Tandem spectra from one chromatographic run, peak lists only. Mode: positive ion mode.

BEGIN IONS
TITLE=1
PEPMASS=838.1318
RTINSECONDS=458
838.135 56
827.431 5
653.364 8
583.326 10
455.264 5
453.249 6
342.181 7
340.161 7
246.117 10
245.114 100
70.065 6
END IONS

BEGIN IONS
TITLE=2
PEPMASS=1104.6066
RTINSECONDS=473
1104.611 100
1094.624 3
1094.124 4
1093.623 8
1093.117 5
992.553 2
992.048 6
991.550 15
991.046 26
990.543 20
948.484 2
927.503 2
926.504 3
819.960 1
819.461 2
583.326 2
561.754 2
561.252 2
472.243 3
346.187 1
345.186 5
344.182 29
325.186 3
308.197 3
228.134 5
227.104 2
200.140 5
END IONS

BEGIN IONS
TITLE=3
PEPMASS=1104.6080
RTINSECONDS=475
1104.610 100
1094.621 2
1094.121 4
1093.618 7
1093.118 4
992.552 3
992.052 6
991.546 14
991.048 24
990.545 20
948.481 2
926.499 3
819.455 2
595.329 2
561.757 2
561.255 3
472.240 3
345.185 5
344.182 29
325.187 3
308.196 3
228.135 6
227.102 2
200.139 4
END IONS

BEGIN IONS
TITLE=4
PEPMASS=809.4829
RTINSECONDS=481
809.483 38
572.344 4
475.280 5
474.280 29
473.276 100
376.224 12
360.192 6
342.181 6
245.127 5
120.080 5
70.064 6
END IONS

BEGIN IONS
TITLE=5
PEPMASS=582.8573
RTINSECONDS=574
582.858 58
404.740 19
404.238 42
396.235 11
395.733 50
395.232 100
376.259 5
END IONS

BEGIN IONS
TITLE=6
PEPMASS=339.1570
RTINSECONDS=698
339.157 100
255.126 5
237.117 6
142.938 21
END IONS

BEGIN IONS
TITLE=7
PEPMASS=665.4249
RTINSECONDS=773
665.428 100
498.244 7
497.240 26
END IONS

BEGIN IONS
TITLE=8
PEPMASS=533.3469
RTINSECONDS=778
533.349 64
366.166 19
365.160 100
END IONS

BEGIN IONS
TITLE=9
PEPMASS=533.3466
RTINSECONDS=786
533.349 70
367.160 5
366.166 15
365.161 100
END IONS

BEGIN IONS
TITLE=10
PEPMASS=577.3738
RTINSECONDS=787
577.375 100
411.189 5
410.190 14
409.187 82
END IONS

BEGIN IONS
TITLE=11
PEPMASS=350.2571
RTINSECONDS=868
350.258 97
331.216 12
313.206 26
295.194 33
231.143 55
223.049 21
149.012 12
131.001 72
121.034 13
112.991 7
112.028 100
103.023 12
90.015 10
END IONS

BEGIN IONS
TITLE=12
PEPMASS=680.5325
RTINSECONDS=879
516.400 6
515.898 18
515.396 26
354.270 17
353.266 100
351.260 6
350.760 26
350.258 62
231.143 10
END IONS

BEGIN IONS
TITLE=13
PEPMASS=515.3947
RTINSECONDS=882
515.397 35
387.243 17
351.261 8
350.760 38
350.258 100
331.216 6
313.274 5
313.206 13
295.194 20
240.149 5
231.143 37
223.049 20
131.001 13
112.028 29
95.086 5
85.101 5
END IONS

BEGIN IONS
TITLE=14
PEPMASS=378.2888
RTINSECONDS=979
378.289 100
341.236 35
323.227 42
223.050 18
149.012 17
131.002 51
112.028 38
95.085 9
END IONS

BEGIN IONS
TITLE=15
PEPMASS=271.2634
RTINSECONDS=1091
271.264 100
117.091 5
103.076 12
END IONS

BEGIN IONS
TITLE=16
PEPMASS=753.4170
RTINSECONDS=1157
753.420 100
119.086 4
END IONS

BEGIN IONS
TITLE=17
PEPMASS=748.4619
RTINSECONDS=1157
733.443 5
732.441 16
731.440 23
463.291 6
133.065 7
120.090 7
119.086 100
END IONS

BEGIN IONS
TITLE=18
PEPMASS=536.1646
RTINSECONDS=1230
536.167 14
520.139 6
519.138 15
505.109 7
504.111 9
503.108 22
415.038 9
359.030 4
344.977 11
341.019 6
327.964 5
326.966 17
301.062 5
300.065 13
299.062 61
283.049 10
282.052 23
281.052 100
265.020 4
225.044 6
223.065 7
221.085 15
207.033 10
167.055 8
150.046 5
149.045 41
148.067 5
147.066 56
73.047 38
END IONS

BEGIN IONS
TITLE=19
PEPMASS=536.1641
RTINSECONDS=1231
536.166 16
521.140 4
520.139 8
519.140 14
505.105 6
504.109 11
503.108 23
415.037 7
359.029 5
344.977 9
341.017 7
326.967 13
301.059 5
300.063 13
299.062 59
283.049 9
282.053 23
281.051 100
265.020 5
239.097 5
225.044 8
223.064 6
221.084 11
207.032 9
167.056 4
150.046 4
149.045 37
148.067 6
147.066 49
73.047 29
END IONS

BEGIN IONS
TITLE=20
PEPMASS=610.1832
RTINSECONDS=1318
610.185 69
418.998 5
415.038 6
401.988 4
400.985 13
357.068 14
356.071 30
355.070 100
344.974 6
326.965 9
300.067 5
299.063 38
287.007 5
286.010 8
285.010 41
283.051 6
282.052 9
281.052 41
268.000 9
267.000 46
240.095 6
239.096 24
223.082 6
222.087 15
221.085 60
207.033 7
167.056 5
149.045 31
148.067 5
147.066 42
74.047 5
73.047 91
END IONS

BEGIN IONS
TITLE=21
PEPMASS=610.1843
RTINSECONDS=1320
610.184 71
418.997 7
402.983 5
401.985 5
400.985 17
371.100 4
357.068 14
356.070 38
355.070 100
344.976 8
326.966 7
300.064 7
299.062 29
287.007 5
286.011 10
285.010 44
283.048 4
282.052 11
281.052 50
268.996 7
268.000 12
266.999 56
240.098 4
239.095 26
225.042 4
223.082 6
222.086 15
221.084 67
207.033 6
167.055 6
150.045 5
149.045 37
148.067 6
147.065 48
74.047 6
73.046 98
END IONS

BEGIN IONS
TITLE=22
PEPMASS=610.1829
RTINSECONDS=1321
610.184 73
577.126 5
418.997 7
415.037 5
401.984 5
400.984 13
371.099 4
357.068 14
356.070 32
355.070 100
344.977 5
326.966 7
300.062 6
299.062 25
287.007 4
286.010 6
285.010 30
283.047 6
282.052 8
281.051 34
268.995 5
268.000 10
266.999 40
239.095 20
225.044 4
222.086 11
221.084 50
207.032 4
149.045 25
148.065 4
147.065 32
73.046 58
END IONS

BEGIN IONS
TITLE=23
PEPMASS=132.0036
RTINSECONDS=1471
128.950 100
END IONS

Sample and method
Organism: Burkholderia
MS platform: impact
Preparation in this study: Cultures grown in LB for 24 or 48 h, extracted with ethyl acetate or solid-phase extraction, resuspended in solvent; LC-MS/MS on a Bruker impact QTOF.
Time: 48 h
Extract: solid-phase extraction
Strain: Burkholderia cenocepacia K56-2
Medium: LB
Title: Burkholderia trimethoprim LB
Repository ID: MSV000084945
